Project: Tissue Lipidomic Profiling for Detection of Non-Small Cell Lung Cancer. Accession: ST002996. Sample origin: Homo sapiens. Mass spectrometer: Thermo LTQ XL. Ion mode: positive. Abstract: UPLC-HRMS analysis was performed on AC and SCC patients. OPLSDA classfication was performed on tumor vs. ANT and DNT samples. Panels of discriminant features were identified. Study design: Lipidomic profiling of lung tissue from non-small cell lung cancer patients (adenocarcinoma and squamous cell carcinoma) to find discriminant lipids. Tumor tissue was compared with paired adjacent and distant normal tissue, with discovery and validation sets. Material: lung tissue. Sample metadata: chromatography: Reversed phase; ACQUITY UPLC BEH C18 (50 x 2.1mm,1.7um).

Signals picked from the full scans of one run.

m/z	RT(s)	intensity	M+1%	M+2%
782.650	652	5.6e6	-	-
646.613	652	2.0e6	48	12
629.511	652	1.2e6	37	-
146.980	652	1.1e6	-	-
804.632	653	6.8e6	45	12
688.587	653	6.0e6	50	15
756.589	653	2.3e6	42	-
798.600	654	5.5e6	53	19
783.632	654	4.5e6	51	-
114.092	654	3.8e6	-	-
848.616	654	2.9e6	-	-
693.542	654	2.6e6	47	15
792.573	654	2.3e6	50	27
765.640	654	1.4e6	-	-
381.079	654	1.2e6	-	-
686.605	654	7.0e5	-	-
830.606	655	1.5e6	-	-
709.517	655	1.2e6	49	-
866.662	656	1.0e7	56	17
659.597	657	3.3e6	51	15
866.591	657	2.6e6	58	-
837.625	657	1.3e6	53	32
799.747	657	1.3e6	-	-
768.588	659	1.8e6	45	-
848.652	660	6.6e6	51	-
864.647	660	7.2e5	-	-
835.666	661	8.9e6	50	17
670.613	661	5.2e6	52	19
620.597	661	4.3e6	47	10
692.595	661	2.4e6	38	-
876.683	662	2.3e6	69	28
625.516	662	1.4e6	49	-
804.590	663	7.1e6	57	-
603.534	663	2.7e6	39	-
652.602	663	2.7e6	51	-
651.532	663	1.8e6	58	-
982.256	663	1.6e6	82	-
894.621	663	1.6e6	65	-
642.579	663	8.8e5	-	-
612.593	663	6.9e5	59	-
184.073	664	9.8e6	-	-
646.577	664	4.2e6	-	-
125.000	664	1.3e6	-	-
800.609	664	9.2e5	-	-
851.638	664	7.8e5	-	-
276.261	666	6.9e5	-	-
853.676	667	7.3e6	60	-
629.550	667	6.8e6	38	-
102.092	667	3.8e6	-	-
794.604	667	1.4e6	-	-
869.650	667	8.9e5	57	-
667.506	667	8.4e5	-	-
822.636	668	7.5e6	54	-
892.678	668	4.8e6	55	17
562.556	668	3.5e6	46	13
647.580	668	1.8e6	34	-
171.149	668	1.5e6	-	-
611.539	668	8.9e5	-	-
672.591	668	7.6e5	-	-
361.274	668	7.2e5	-	-
580.566	669	5.3e6	46	10
633.580	669	4.6e6	50	14
840.572	669	2.2e6	58	-
602.548	669	1.3e6	44	-
984.256	669	1.1e6	55	-
639.571	670	1.7e6	48	-
530.324	670	1.5e6	26	-
855.684	670	1.5e6	-	-
802.573	671	4.4e6	55	-
620.560	671	1.6e6	41	-
568.566	671	1.3e6	47	-
512.314	671	1.1e6	-	-
798.637	674	5.9e6	-	-
827.691	674	4.6e6	-	-
868.605	674	3.4e6	56	-
828.649	674	9.1e5	-	-
795.635	675	5.0e6	47	15
856.621	675	1.1e6	47	-
760.620	675	7.2e5	36	-
874.668	677	7.2e6	53	-
632.597	677	6.1e6	43	8
664.623	677	5.0e6	39	11
1134.787	677	3.9e6	59	30
1116.776	677	1.2e6	-	-
828.652	677	9.1e5	-	-
614.587	678	3.2e6	48	11
827.660	678	1.4e6	-	-
648.629	678	8.3e5	58	-
990.745	678	8.0e5	-	-
628.603	678	7.4e5	58	-
654.579	680	3.4e6	49	11
754.574	680	2.2e6	53	-
630.618	680	1.6e6	43	15
810.601	680	1.1e6	-	-
828.696	680	8.0e5	-	-
847.666	681	1.7e6	53	-
686.605	681	1.5e6	47	-
811.608	681	9.0e5	-	-
1117.779	681	6.9e5	-	-
824.614	683	2.6e6	53	19
888.645	683	8.0e5	48	-
102.092	684	3.7e6	-	-
858.713	684	3.1e6	30	-
628.564	684	1.5e6	37	-
606.582	685	1.5e6	45	18
588.571	685	1.0e6	39	-
770.603	687	1.2e7	50	-
821.650	687	6.7e6	46	15
872.653	687	8.1e5	89	-
857.710	688	5.7e6	-	-
512.198	688	1.6e6	29	-
839.699	688	1.6e6	48	-
1160.002	688	1.1e6	69	-
786.573	688	1.1e6	56	-
607.470	689	1.9e6	35	-
551.504	689	1.6e6	-	-
668.591	690	1.1e6	-	-
122.081	691	9.0e6	-	-
114.092	691	4.0e6	-	-
1108.771	693	3.5e6	66	28
664.457	694	3.8e6	26	-
586.541	694	3.3e6	47	15
622.613	694	7.6e5	-	-
628.538	695	2.6e6	-	-
144.982	695	2.4e6	-	-
604.603	695	1.9e6	41	-
204.087	695	8.1e5	-	-
646.612	696	2.9e6	46	-
844.686	696	2.1e6	64	29
366.139	696	1.7e6	19	-
690.245	696	1.4e6	28	-
1187.750	696	9.6e5	93	-
761.588	696	9.2e5	-	-
358.368	696	8.8e5	-	-
310.310	696	8.5e5	-	-
361.273	697	9.1e6	27	-
663.453	697	8.0e6	-	-
452.322	697	5.4e6	29	5
798.600	697	4.6e6	54	-
644.598	697	1.3e6	46	-
599.503	697	1.2e6	53	-
1090.760	697	8.6e5	-	-
230.248	697	7.3e5	-	-
165.891	697	6.9e5	-	-
287.237	698	6.1e6	20	-
627.534	698	5.7e6	-	-
269.226	698	2.9e6	20	-
165.641	698	1.7e6	-	-
318.300	698	1.7e6	-	-
681.483	698	1.5e6	29	-
796.619	698	1.5e6	58	-
337.274	698	1.5e6	21	-
203.179	698	1.5e6	-	-
429.373	698	1.4e6	-	-
663.033	698	9.6e5	81	-
1186.016	698	8.9e5	93	-
804.588	700	1.0e6	64	-
657.234	700	7.8e5	-	-
428.337	700	7.2e5	-	-
896.637	701	1.9e6	59	-
686.504	701	1.9e6	20	-
144.102	701	1.6e6	-	-
282.279	701	1.4e6	-	-
709.515	701	1.2e6	48	-
671.561	701	1.1e6	50	-
296.258	701	1.0e6	-	-
662.097	701	7.5e5	48	-
803.663	702	1.1e7	51	-
313.274	702	4.9e6	28	-
385.351	702	4.7e6	-	-
693.542	702	4.7e6	39	12
790.558	702	1.2e6	46	-
676.588	702	1.2e6	-	-
641.585	702	7.1e5	-	-
270.315	702	6.9e5	-	-
577.519	703	4.3e6	54	8
228.196	704	2.6e6	-	-
595.529	705	1.5e6	-	-
118.087	705	1.5e6	-	-
758.649	705	1.2e6	40	-
391.284	705	1.0e6	-	-
398.233	705	7.6e5	-	-
680.480	707	2.6e6	-	-
442.400	707	2.2e6	-	-
855.696	707	1.7e6	47	-
798.679	707	1.5e6	-	-
792.671	707	9.1e5	59	-
336.326	707	9.1e5	-	-
553.575	707	7.1e5	-	-
633.485	708	1.0e7	41	11
902.699	708	1.8e6	58	-
321.315	708	8.4e5	-	-
618.618	708	7.4e5	-	-
605.550	708	7.3e5	48	-
386.354	708	6.9e5	-	-
339.289	709	6.2e6	26	-
274.274	709	2.7e6	-	-
682.634	709	2.0e6	51	15
552.572	710	1.5e6	-	-
415.211	710	1.2e6	-	-
640.578	711	2.5e6	-	-
621.545	711	9.0e5	41	-
898.667	712	1.2e6	58	-
797.669	712	8.0e5	-	-
704.616	715	8.9e5	-	-
443.420	715	6.9e5	28	-
659.501	716	1.1e7	44	13
422.303	716	2.0e6	-	-
102.128	716	2.0e6	-	-
800.674	717	3.0e6	-	-
796.666	717	1.5e6	-	-
429.405	717	1.0e6	-	-
850.631	717	9.6e5	47	-
821.650	717	8.0e5	34	-
818.647	718	2.6e6	55	18
366.109	718	2.4e6	22	-
726.540	718	1.1e6	40	-
678.601	720	7.7e5	42	34
816.693	721	1.1e6	-	-
848.651	721	1.0e6	70	-
802.572	722	2.4e6	51	-
866.661	722	2.1e6	63	-
578.587	723	2.9e6	43	-
1116.776	723	1.4e6	61	-
648.629	723	1.2e6	40	-
1172.743	723	1.1e6	61	38
845.709	723	1.0e6	-	-
599.504	723	8.3e5	48	-
462.298	724	1.4e6	-	-
656.618	724	9.5e5	54	-
794.606	724	8.5e5	57	-
1156.769	725	7.2e6	66	25
828.694	725	5.9e6	-	-
226.180	725	1.0e6	-	-
786.599	725	7.2e5	59	-
850.672	727	7.0e6	56	-
480.308	727	2.9e6	30	-
589.555	727	2.5e6	44	10
630.618	727	1.4e6	47	-
666.639	727	1.3e6	53	27
1137.796	727	1.2e6	18	-
875.720	727	8.2e5	46	-
752.556	728	8.3e6	45	-
768.529	728	1.1e6	52	-
770.649	729	1.9e6	56	23
381.079	729	1.5e6	-	-
205.068	729	8.9e5	-	-
756.590	730	1.2e7	50	15
792.632	730	3.6e6	45	14
801.685	730	3.5e6	-	-
672.629	730	1.1e6	53	-
629.551	730	7.2e5	-	-
760.584	731	4.8e6	50	21
102.092	731	3.6e6	-	-
236.149	731	9.5e5	-	-
809.650	731	8.1e5	-	-
714.603	731	7.3e5	56	-
694.611	732	9.7e5	51	-
651.532	732	7.2e5	42	-
800.651	734	1.0e7	50	-
669.542	734	6.5e6	47	10
664.587	734	4.8e6	48	12
685.516	734	1.8e6	45	-
825.661	734	1.4e6	-	-
654.566	734	9.4e5	45	-
822.634	734	7.6e5	-	-
787.668	735	1.1e7	51	14
832.621	735	8.5e6	55	15
824.616	735	4.9e6	57	16
1130.754	735	3.0e6	70	31
369.351	735	1.6e6	32	-
127.368	735	9.6e5	-	-
127.479	735	8.6e5	33	-
778.572	735	7.6e5	-	-
127.590	735	7.5e5	-	-
603.535	736	4.0e6	49	13
983.256	736	1.8e6	-	-
703.564	736	1.0e6	-	-
266.173	736	7.4e5	-	-
341.305	737	4.8e6	23	-
337.274	737	3.7e6	-	-
802.685	737	2.9e6	-	-
621.545	737	1.6e6	36	-
985.256	737	1.2e6	56	-
604.602	737	1.2e6	44	-
698.608	737	1.1e6	45	-
896.636	737	7.2e5	-	-
693.564	738	8.6e5	-	-
982.257	739	1.9e6	-	-
640.622	739	8.0e5	-	-
1108.771	741	1.1e7	59	23
642.579	741	5.1e6	40	-
849.705	741	4.9e6	51	14
984.255	741	1.9e6	-	-
803.682	741	1.6e6	-	-
1090.760	741	1.4e6	90	-
874.664	741	1.3e6	68	-
641.581	741	1.0e6	-	-
622.611	741	9.3e5	-	-
338.277	741	9.0e5	-	-
776.671	741	9.0e5	-	-
762.635	741	7.9e5	-	-
1177.781	742	1.7e6	71	-
839.700	742	7.9e5	-	-
838.632	743	8.1e5	-	-
186.044	743	7.2e5	-	-
851.639	744	1.1e7	47	20
621.600	744	2.7e6	-	-
775.667	744	2.0e6	-	-
603.591	744	1.5e6	-	-
897.635	744	9.1e5	-	-
706.573	745	4.0e6	47	10
832.657	746	1.7e6	77	-
815.757	746	1.4e6	-	-
826.162	746	8.2e5	-	-
818.699	748	2.1e6	-	-
426.319	748	1.6e6	-	-
602.586	749	4.2e6	-	-
871.737	749	7.1e5	-	-
620.598	750	6.8e6	-	-
159.042	750	2.7e6	-	-
813.832	750	2.3e6	122	-
870.622	750	1.9e6	-	-
624.628	750	1.8e6	46	-
203.546	750	1.2e6	-	-
815.609	751	1.6e6	-	-
795.673	751	1.3e6	-	-
858.618	751	1.1e6	-	-
203.418	752	6.8e6	-	-
203.669	752	2.7e6	-	-
815.342	752	1.5e6	-	-
125.000	753	5.2e6	-	-
813.050	753	4.3e6	58	-
833.158	755	2.2e6	-	-
203.920	756	8.1e5	-	-
813.559	757	3.3e6	-	-
226.120	757	1.1e6	-	-
185.057	758	2.8e6	-	-
274.092	758	1.4e6	-	-
745.252	758	1.1e6	-	-
832.606	760	3.8e6	44	-
733.592	760	3.3e6	40	-
814.338	760	1.9e6	-	-
954.724	760	1.8e6	-	-
871.624	760	9.5e5	-	-
292.102	763	9.0e5	-	-
892.677	764	3.8e6	63	-
845.712	764	1.6e6	-	-
955.728	764	1.2e6	-	-
842.662	767	8.0e6	61	21
197.165	767	2.0e6	-	-
184.068	767	7.4e5	-	-
196.914	768	5.0e6	-	-
787.063	768	3.2e6	125	-
688.587	770	1.7e6	43	-
610.592	770	1.4e6	-	-
812.612	770	1.0e6	-	-
848.614	770	8.5e5	-	-
413.311	770	8.2e5	-	-
808.623	771	2.1e6	-	-
647.402	771	1.1e6	-	-
787.442	771	1.1e6	-	-
825.623	772	8.2e6	52	20
824.614	772	1.4e6	-	-
827.672	772	1.1e6	-	-
819.693	773	4.4e6	56	16
808.668	773	1.1e6	-	-
616.563	773	9.5e5	-	-
929.713	773	7.3e5	-	-
946.719	774	1.1e7	55	21
866.663	774	3.6e6	62	-
751.411	774	1.2e6	-	-
861.681	775	7.3e6	54	14
752.408	775	1.5e6	-	-
877.660	775	1.3e6	-	-
1151.766	775	7.7e5	-	-
705.667	776	1.3e6	-	-
102.092	778	4.1e6	-	-
750.405	778	1.9e6	-	-
102.128	778	1.6e6	-	-
264.268	778	1.4e6	-	-
819.655	778	1.2e6	51	-
828.689	778	7.2e5	-	-
684.568	779	6.9e6	43	15
968.702	779	1.1e6	-	-
782.605	780	5.0e6	50	24
704.667	780	2.8e6	-	-
690.651	780	7.7e5	-	-
864.685	780	7.3e5	-	-
1051.933	780	7.2e5	-	-
122.081	781	2.9e6	-	-
800.658	781	1.2e6	-	-
902.698	781	7.4e5	-	-
762.635	782	1.6e6	54	-
666.594	783	2.2e6	22	-
658.553	783	2.2e6	-	-
136.022	783	1.2e6	-	-
291.216	783	1.1e6	-	-
146.980	783	1.0e6	-	-
1123.790	783	7.4e5	-	-
